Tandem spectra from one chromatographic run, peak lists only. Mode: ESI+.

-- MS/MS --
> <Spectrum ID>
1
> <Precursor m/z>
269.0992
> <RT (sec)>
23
186.9947	100%
104.9923	99%
269.0974	10%

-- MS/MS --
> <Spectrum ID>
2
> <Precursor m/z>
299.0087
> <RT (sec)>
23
135.0020	100%
299.0089	27%
167.0527	8%
217.0052	6%
239.0858	5%

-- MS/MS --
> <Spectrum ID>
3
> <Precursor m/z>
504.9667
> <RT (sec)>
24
268.9977	100%
186.9943	69%
422.9638	58%
104.9917	25%
504.9651	24%
258.9561	5%

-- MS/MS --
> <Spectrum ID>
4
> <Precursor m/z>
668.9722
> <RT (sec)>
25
668.9701	100%
268.9974	99%
433.0031	40%
186.9945	37%
586.9667	17%
351.0007	15%
422.9612	15%
104.9923	6%

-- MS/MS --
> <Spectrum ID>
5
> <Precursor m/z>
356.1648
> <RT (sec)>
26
356.1635	100%
167.0527	10%
296.1318	10%
224.0993	10%
239.0840	6%
212.0991	5%
155.0518	5%
284.1330	4%
267.1082	3%
138.0273	3%
227.0834	2%
210.0594	1%
95.0201	1%
241.1286	1%
253.1419	1%
195.0726	1%
239.1374	1%
175.1319	1%
140.0691	1%
313.1594	1%
124.0478	1%
184.0810	1%
179.0531	1%

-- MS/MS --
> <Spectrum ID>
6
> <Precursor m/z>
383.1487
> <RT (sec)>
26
301.1400	100%
383.1513	64%
311.1170	9%
323.1188	5%
239.0845	4%

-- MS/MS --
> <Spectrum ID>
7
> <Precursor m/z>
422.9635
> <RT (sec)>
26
422.9626	100%
186.9948	68%
104.9924	38%
258.9569	18%
340.9605	10%
259.1284	5%

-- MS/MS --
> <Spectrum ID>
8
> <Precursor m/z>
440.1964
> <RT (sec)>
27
440.1943	100%
308.1302	10%
323.1143	9%
296.1382	8%
368.1677	8%
251.0899	6%
338.1379	5%
114.0930	4%
239.0876	4%
224.0977	4%
339.1365	3%
179.0502	3%
309.1148	3%
238.0920	3%
280.1107	2%
251.1439	2%
222.0594	2%
327.0106	1%
180.0307	1%
155.0558	1%

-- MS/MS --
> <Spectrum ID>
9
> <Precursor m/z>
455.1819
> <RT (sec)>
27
455.1868	100%
267.1063	17%
352.9523	12%
293.1342	10%
394.9439	9%
338.1470	8%
197.0863	6%
411.0541	6%
383.1496	6%
350.9951	5%
309.1146	4%
164.9201	4%
414.2693	3%
395.0000	3%
290.9937	2%
128.9504	2%
280.1072	2%
239.0861	2%
193.0789	2%
188.9225	2%

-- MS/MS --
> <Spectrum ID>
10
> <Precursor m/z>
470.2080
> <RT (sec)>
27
470.2084	100%
410.1675	14%
59.0682	8%
197.0621	7%
281.1025	2%
224.0988	2%
83.0603	1%

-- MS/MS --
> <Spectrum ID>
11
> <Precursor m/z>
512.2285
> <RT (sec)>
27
512.2244	100%
100.1118	8%
325.1578	7%
133.0838	5%
239.0828	4%
440.1909	3%
409.1606	3%
89.0604	3%
311.1173	2%
280.1143	2%

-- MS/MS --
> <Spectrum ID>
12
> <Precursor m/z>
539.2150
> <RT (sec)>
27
539.2136	100%
467.1785	15%
128.9525	11%
292.9572	9%
261.1087	5%
302.9743	4%
365.1270	4%
478.9175	3%
232.9772	3%
395.1571	3%
438.1634	2%
496.2059	1%
314.9752	1%

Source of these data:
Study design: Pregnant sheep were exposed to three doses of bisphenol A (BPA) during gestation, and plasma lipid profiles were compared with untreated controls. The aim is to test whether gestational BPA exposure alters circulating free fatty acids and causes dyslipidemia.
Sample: run type: standard; material: lipid standards
Project: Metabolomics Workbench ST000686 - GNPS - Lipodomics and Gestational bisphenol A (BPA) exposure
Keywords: Metabolomics Workbench, ST000686, MS analysis
MassIVE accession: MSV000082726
